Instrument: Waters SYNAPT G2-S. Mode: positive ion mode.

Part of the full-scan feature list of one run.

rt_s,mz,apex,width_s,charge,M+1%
37,142.958,6.4e2,11,-,-
43,230.888,5.0e2,19,-,-
53,195.908,6.2e2,10,-,-
58,209.924,5.4e2,7,-,-
63,110.002,8.0e2,8,-,-
63,230.888,7.5e2,8,-,-
68,246.132,7.8e2,5,-,-
74,162.107,2.2e4,7,1,6
74,103.032,1.2e3,7,-,-
75,144.095,5.6e2,6,-,-
78,90.896,5.0e2,10,-,-
80,131.924,2.2e3,7,-,-
80,133.922,9.1e2,7,-,-
80,192.156,6.6e2,8,-,-
80,104.002,5.0e2,12,-,-
83,152.078,6.5e2,5,-,-
103,204.118,1.8e3,6,-,-
118,171.145,5.2e2,7,-,-
132,127.973,5.9e2,7,-,-
167,218.136,9.0e5,9,1,11
167,85.021,8.5e4,9,1,5
167,159.060,8.4e4,9,1,6
167,674.407,1.3e4,6,1,26
167,144.096,6.9e3,6,1,11
167,435.279,5.4e3,6,-,-
167,240.118,4.7e3,13,-,-
167,457.262,3.9e3,8,1,30
167,752.357,3.7e3,6,1,36
167,736.382,3.7e3,6,1,29
167,60.074,3.6e3,11,-,-
167,891.555,3.6e3,6,-,-
167,462.241,1.8e3,6,-,-
167,181.043,1.8e3,13,-,-
167,218.512,7.0e2,6,-,-
167,318.066,7.0e2,6,-,-
167,218.614,5.7e2,6,-,-
169,519.235,7.8e2,10,1,43
169,804.374,6.3e2,8,-,-
171,525.252,8.2e2,13,-,-
179,139.982,4.8e2,15,-,-
185,171.144,4.8e2,29,-,-
195,170.973,6.4e2,24,-,-
195,156.037,5.2e2,7,-,-
200,192.155,5.1e2,34,-,-
229,127.973,4.9e2,3,-,-
236,170.973,5.3e2,8,-,-
246,137.958,4.8e2,10,-,-
247,301.077,5.7e2,6,-,-
255,194.113,6.0e2,24,-,-
259,280.094,7.5e2,4,-,-
259,173.073,5.8e2,6,-,-
260,218.134,6.9e2,2,-,-
262,139.981,4.8e2,9,-,-
265,173.074,1.0e3,14,-,-
267,218.135,5.0e2,2,-,-
281,194.113,5.1e2,13,-,-
287,139.982,5.0e2,13,-,-
287,98.955,5.7e2,13,-,-
294,157.077,7.2e2,8,-,-
300,217.101,2.9e3,18,1,12
310,194.113,5.7e2,5,-,-
313,219.051,9.8e2,12,-,-
313,195.908,5.4e2,4,-,-
318,157.078,1.3e3,24,-,-
320,214.914,5.0e2,3,-,-
322,208.107,7.0e2,3,-,-
328,261.130,1.7e3,10,1,12
333,104.002,4.9e2,19,-,-
338,126.964,4.9e2,4,-,-
342,200.141,5.2e2,10,-,-
343,141.953,1.0e3,89,-,-
346,98.954,6.8e2,17,-,-
346,173.075,5.1e2,12,-,-
348,316.214,7.8e2,3,-,-
350,305.158,9.9e2,7,1,11
351,283.175,5.9e2,4,-,-
352,139.982,5.4e2,10,-,-
356,231.119,7.6e2,3,-,-
357,214.914,6.6e2,3,-,-
358,137.981,1.5e3,62,-,-
358,195.908,5.0e2,18,-,-
359,102.006,5.0e2,4,-,-
367,125.980,5.2e2,5,-,-
371,327.203,1.4e3,4,-,-
372,349.187,1.0e3,5,-,-
373,231.117,6.1e2,14,-,-
375,268.909,4.8e2,5,-,-
385,213.106,2.2e3,12,1,13
386,139.982,7.4e2,8,-,-
389,393.216,9.9e2,6,-,-
389,371.231,9.3e2,6,-,-
389,173.074,5.5e2,8,-,-
399,215.122,1.3e4,14,1,10
399,277.095,1.3e3,8,-,-
400,231.095,5.4e2,8,-,-
401,126.965,5.0e2,7,-,-
405,432.289,1.1e3,6,-,-
405,415.261,1.1e3,3,-,-
405,437.244,7.8e2,8,-,-
413,104.002,5.0e2,23,-,-
414,158.091,5.0e2,10,-,-
417,476.318,1.4e3,4,1,29
417,459.291,8.5e2,3,-,-
417,157.079,5.0e2,3,-,-
417,245.134,4.9e2,7,-,-
418,481.272,7.9e2,8,-,-
419,173.074,5.3e2,4,-,-
422,199.089,5.1e2,9,-,-
422,182.958,4.8e2,4,-,-
422,280.097,1.0e3,25,-,-
427,520.346,1.8e3,5,-,-
427,525.300,1.2e3,5,-,-
427,503.320,4.9e2,6,-,-
429,84.953,1.7e3,290,-,-
434,564.376,1.2e3,5,1,23
434,569.332,6.8e2,5,-,-
437,102.007,4.9e2,4,-,-
440,608.404,8.1e2,6,-,-
442,194.113,5.4e2,7,-,-
446,652.432,4.8e2,4,-,-
447,289.162,4.8e2,7,-,-
448,188.161,6.6e2,4,-,-
449,280.097,7.1e2,11,-,-
449,72.930,6.9e2,97,-,-
451,112.949,4.9e2,35,-,-
456,182.186,6.1e3,7,1,16
456,287.147,6.2e2,19,-,-
458,271.151,4.6e3,11,1,10
458,335.141,8.8e2,10,-,-
458,214.914,5.8e2,8,-,-
459,273.167,3.2e4,10,1,11
459,289.140,1.0e3,10,-,-
459,251.185,5.6e2,19,-,-
463,239.087,1.9e4,11,1,10
463,217.104,8.1e3,11,1,11
463,173.076,5.7e3,11,1,8
463,111.037,1.6e3,9,-,-
463,255.061,6.3e2,11,-,-
463,199.091,5.6e2,12,-,-
465,155.065,2.7e3,11,1,10
465,218.106,6.7e2,17,-,-
468,229.138,8.8e3,15,1,16
468,243.117,9.6e2,13,-,-
470,291.111,6.0e2,23,-,-
480,227.057,5.3e2,9,-,-
482,185.110,4.8e3,7,1,9
482,236.165,1.7e3,22,1,15
482,104.064,6.0e2,18,-,-
486,257.135,1.1e4,8,1,12
486,156.036,5.5e2,10,-,-
487,273.110,5.2e2,9,-,-
489,271.115,7.5e2,5,-,-
490,195.908,7.0e2,10,-,-
490,252.024,5.5e2,10,-,-
494,331.211,7.4e3,9,1,17
494,177.122,1.0e3,9,-,-
494,309.228,9.1e2,8,-,-
494,413.275,5.4e2,10,-,-
494,112.949,5.0e2,21,-,-
496,255.119,2.3e3,9,-,-
497,179.102,6.5e2,7,-,-
497,190.929,5.4e2,21,-,-
500,329.196,2.5e3,8,1,15
500,130.960,6.6e2,50,-,-
502,161.091,1.4e3,7,-,-
502,171.144,1.1e3,8,-,-
502,252.023,5.2e2,9,-,-
502,133.058,4.8e2,8,-,-
504,233.076,1.5e4,7,1,12
504,149.054,5.4e3,7,-,-
504,105.027,1.8e3,7,-,-
504,118.058,5.0e2,13,-,-
510,211.060,5.8e2,7,-,-
510,271.149,5.0e2,15,-,-
513,277.103,1.6e3,7,-,-
513,213.106,1.2e3,9,-,-
513,301.162,8.5e2,9,-,-
513,199.127,6.2e2,7,-,-
517,232.987,3.7e3,7,-,-
517,234.984,3.1e3,8,-,-
517,170.993,1.0e3,8,-,-
517,108.998,8.0e2,6,-,-
522,178.064,7.3e2,27,-,-
522,217.105,6.5e2,11,-,-
525,118.025,6.2e2,14,-,-
525,367.272,5.2e2,9,-,-
526,389.256,1.4e3,10,1,28
526,331.153,5.5e2,9,-,-
526,161.073,5.1e2,12,-,-
528,315.179,1.0e4,9,1,14
528,235.044,6.3e2,16,-,-
532,126.965,5.9e2,21,-,-
534,96.954,4.3e3,260,-,-
534,252.024,8.3e2,29,-,-
534,104.002,6.1e2,44,-,-
534,151.052,5.2e2,18,-,-
535,137.036,5.4e3,32,1,15
535,76.998,8.8e2,32,-,-
536,174.008,6.6e2,35,-,-
539,173.160,9.0e2,7,-,-
